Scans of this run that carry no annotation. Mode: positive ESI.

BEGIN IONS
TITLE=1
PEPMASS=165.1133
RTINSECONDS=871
81.042 3
83.058 7
99.906 10
118.968 10
123.074 4
124.088 21
125.082 4
125.107 6
138.108 5
145.946 4
147.094 10
148.094 10
149.077 11
165.115 100
END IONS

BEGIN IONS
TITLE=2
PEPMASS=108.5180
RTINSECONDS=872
108.057 21
108.081 100
108.514 27
END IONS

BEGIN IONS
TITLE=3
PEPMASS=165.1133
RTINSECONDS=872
83.060 8
84.053 5
95.891 5
121.099 6
124.086 34
125.076 10
138.097 6
147.092 6
148.089 14
148.111 4
165.111 100
END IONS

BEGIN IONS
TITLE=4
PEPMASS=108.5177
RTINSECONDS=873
82.065 97
106.485 100
END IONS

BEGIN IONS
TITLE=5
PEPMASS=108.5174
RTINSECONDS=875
108.080 100
END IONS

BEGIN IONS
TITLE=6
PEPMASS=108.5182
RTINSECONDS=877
88.004 100
END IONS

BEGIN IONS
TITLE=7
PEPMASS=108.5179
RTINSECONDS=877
107.509 21
108.080 100
108.921 23
END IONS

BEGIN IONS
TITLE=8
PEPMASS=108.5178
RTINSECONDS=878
97.014 94
98.014 83
106.013 100
END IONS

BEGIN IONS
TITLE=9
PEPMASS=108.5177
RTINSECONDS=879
87.005 13
89.001 4
90.099 7
95.030 4
95.973 4
96.008 29
97.012 18
97.955 6
98.014 100
106.014 9
107.018 13
END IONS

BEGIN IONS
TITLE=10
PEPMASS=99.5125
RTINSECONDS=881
74.938 4
87.004 14
88.004 55
89.001 3
92.950 4
96.008 6
97.010 100
98.008 12
END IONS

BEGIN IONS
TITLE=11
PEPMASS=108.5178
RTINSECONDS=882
77.995 4
85.006 5
86.007 14
87.004 100
87.058 3
89.014 5
89.879 3
94.012 3
96.009 81
97.010 3
98.013 40
99.046 3
100.017 4
104.035 4
105.012 9
107.018 4
END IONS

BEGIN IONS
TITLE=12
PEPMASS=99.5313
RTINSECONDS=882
79.000 8
84.944 3
87.003 29
88.005 27
88.023 11
88.999 5
90.947 5
94.944 3
96.008 16
97.010 100
98.007 14
END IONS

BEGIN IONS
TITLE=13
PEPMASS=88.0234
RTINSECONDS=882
77.999 57
85.979 23
85.991 27
86.007 100
END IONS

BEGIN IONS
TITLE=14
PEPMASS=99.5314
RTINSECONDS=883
74.937 6
78.998 8
79.017 4
82.013 4
87.004 63
88.005 46
88.024 10
90.010 5
90.947 7
96.009 44
97.010 100
97.027 24
97.062 5
97.104 4
97.134 5
98.007 26
END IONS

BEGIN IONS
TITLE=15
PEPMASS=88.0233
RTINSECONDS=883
82.996 40
86.007 100
END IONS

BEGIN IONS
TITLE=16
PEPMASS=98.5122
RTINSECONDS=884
87.004 100
88.029 3
90.948 7
96.009 95
97.008 14
END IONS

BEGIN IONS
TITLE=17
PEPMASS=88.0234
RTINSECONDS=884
77.999 59
82.997 17
86.007 100
88.023 22
END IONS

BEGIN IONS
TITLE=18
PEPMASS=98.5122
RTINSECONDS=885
77.998 6
86.005 3
87.005 100
88.005 3
90.950 6
95.012 7
96.010 85
END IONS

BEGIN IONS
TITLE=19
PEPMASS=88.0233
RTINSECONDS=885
77.998 21
81.915 10
86.006 100
END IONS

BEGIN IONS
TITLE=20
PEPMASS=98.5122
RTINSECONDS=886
78.001 6
86.004 4
87.004 100
88.005 4
90.947 8
96.010 90
97.010 6
END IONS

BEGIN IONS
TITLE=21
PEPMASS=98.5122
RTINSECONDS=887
77.999 8
86.007 4
87.004 97
90.948 8
95.011 4
96.009 100
97.010 3
END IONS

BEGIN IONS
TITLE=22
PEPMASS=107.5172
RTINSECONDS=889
86.006 45
87.012 19
95.012 100
96.008 22
97.006 25
97.946 7
98.011 11
END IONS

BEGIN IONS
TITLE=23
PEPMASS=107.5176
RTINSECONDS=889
79.000 21
81.044 34
86.007 100
87.004 44
96.994 16
98.012 23
105.005 18
END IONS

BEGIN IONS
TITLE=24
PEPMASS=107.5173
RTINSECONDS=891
86.007 100
92.021 15
95.022 15
96.009 32
98.012 15
104.035 16
END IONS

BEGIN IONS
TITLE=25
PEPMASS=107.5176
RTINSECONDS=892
77.002 29
86.007 66
86.992 31
90.902 35
95.011 100
96.010 68
96.985 32
97.009 62
98.011 23
99.014 24
104.017 27
105.015 73
END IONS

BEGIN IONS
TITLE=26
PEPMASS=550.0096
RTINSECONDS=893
113.963 6
115.959 15
133.971 23
151.980 5
339.933 4
348.979 4
396.986 4
471.007 6
484.092 4
515.180 4
518.244 6
525.999 11
526.493 5
526.747 4
526.995 100
527.494 47
528.000 9
538.396 4
538.434 5
538.499 14
538.995 4
539.491 4
END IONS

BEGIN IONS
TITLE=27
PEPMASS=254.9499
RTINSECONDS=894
116.997 13
138.963 13
149.098 12
168.928 17
169.934 29
172.076 13
185.927 17
186.935 16
192.928 16
201.923 24
202.921 20
203.936 23
211.894 13
212.955 18
213.922 100
216.936 15
221.044 14
230.934 20
231.936 35
234.943 21
252.960 35
254.949 33
END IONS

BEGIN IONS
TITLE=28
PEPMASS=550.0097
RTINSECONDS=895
115.960 16
131.971 4
133.970 28
135.973 4
151.983 11
175.989 4
229.918 4
299.930 4
342.935 4
431.949 5
454.928 4
518.738 4
525.755 4
525.993 14
526.936 4
526.993 100
527.490 33
527.997 16
528.502 4
538.502 23
538.996 7
539.496 6
END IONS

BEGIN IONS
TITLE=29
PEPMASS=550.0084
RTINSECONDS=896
95.012 3
115.959 24
133.970 25
151.982 6
247.934 6
321.934 8
526.002 7
526.915 3
526.994 100
527.491 14
528.006 7
538.499 19
539.001 3
545.960 5
END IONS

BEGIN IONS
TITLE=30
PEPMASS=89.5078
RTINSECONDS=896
77.999 8
87.004 100
END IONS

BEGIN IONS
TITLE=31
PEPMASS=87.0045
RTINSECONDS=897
74.936 8
84.957 13
87.005 100
END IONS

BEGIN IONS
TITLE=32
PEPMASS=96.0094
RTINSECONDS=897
79.003 7
84.012 8
85.003 5
86.006 18
87.004 100
88.954 4
90.941 9
96.010 71
END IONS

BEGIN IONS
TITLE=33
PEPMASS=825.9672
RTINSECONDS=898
245.936 6
247.931 5
262.931 3
263.907 8
265.906 3
271.927 3
337.893 4
355.934 4
375.931 4
376.913 6
405.905 3
447.870 3
469.925 11
485.982 4
579.929 4
581.918 6
722.626 4
732.106 6
762.111 3
763.792 3
822.023 13
825.969 100
END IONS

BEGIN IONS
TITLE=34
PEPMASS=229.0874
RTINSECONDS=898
114.973 8
118.943 5
119.951 5
128.066 6
128.952 11
141.071 3
145.926 4
147.043 4
158.076 3
159.967 3
163.941 13
168.928 4
169.063 3
170.076 3
175.034 3
181.952 40
186.955 16
187.039 7
204.944 3
204.966 10
213.054 4
229.088 100
END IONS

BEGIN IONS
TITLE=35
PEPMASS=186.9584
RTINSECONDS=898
84.964 15
90.945 15
114.974 42
116.974 20
117.979 17
118.944 25
125.002 11
128.945 34
136.952 35
141.957 35
145.925 27
146.959 20
151.964 12
153.958 13
158.971 11
159.972 23
161.963 17
162.990 13
163.940 63
179.957 18
181.930 16
181.953 100
END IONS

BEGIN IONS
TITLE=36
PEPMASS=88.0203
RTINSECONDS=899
87.004 100
88.025 13
END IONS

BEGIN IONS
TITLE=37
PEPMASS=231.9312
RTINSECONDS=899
113.964 14
129.069 8
132.904 8
155.976 10
158.067 9
161.972 7
167.941 8
168.883 10
176.042 27
186.938 16
187.067 9
194.946 12
203.938 8
204.945 18
206.969 8
207.951 9
210.945 7
211.935 14
215.065 14
226.959 25
228.970 10
230.091 100
END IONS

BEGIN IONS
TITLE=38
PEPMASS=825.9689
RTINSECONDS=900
183.087 9
245.894 9
259.953 8
263.906 17
319.938 10
321.927 11
335.898 8
357.903 10
372.977 9
469.921 18
471.918 9
574.008 10
581.930 11
693.958 20
706.612 9
711.969 9
737.544 12
750.067 10
754.608 8
786.906 9
822.030 11
825.967 100
END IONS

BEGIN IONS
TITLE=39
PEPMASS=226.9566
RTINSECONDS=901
90.949 41
114.970 44
118.942 33
124.970 21
127.981 11
141.957 11
142.966 25
143.960 13
146.960 15
153.951 15
159.973 20
160.971 11
163.940 100
179.955 25
179.983 14
181.953 98
182.954 13
184.968 31
186.070 12
186.958 51
202.971 12
204.967 76
END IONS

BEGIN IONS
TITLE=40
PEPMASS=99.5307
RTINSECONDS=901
77.999 3
86.007 8
87.005 100
90.948 10
96.009 40
97.011 11
98.006 3
END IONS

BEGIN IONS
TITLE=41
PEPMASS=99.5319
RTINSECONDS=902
87.005 100
88.007 7
90.949 8
96.010 55
END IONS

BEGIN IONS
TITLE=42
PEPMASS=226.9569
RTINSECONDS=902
114.973 44
115.054 16
118.944 17
125.962 19
128.951 18
141.958 15
145.933 19
159.039 14
159.972 13
161.947 26
163.941 64
164.939 15
168.926 17
181.955 100
184.967 21
186.080 14
186.960 62
187.044 16
187.963 13
202.983 22
203.950 19
204.968 77
END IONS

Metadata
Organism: Citrus sinensis
MS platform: maXis 4G
Preparation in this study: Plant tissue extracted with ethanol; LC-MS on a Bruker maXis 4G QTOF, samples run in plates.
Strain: Hamlin
Hlb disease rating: 3
Genotype: rootstock: Swingle
Material: Budwood
Data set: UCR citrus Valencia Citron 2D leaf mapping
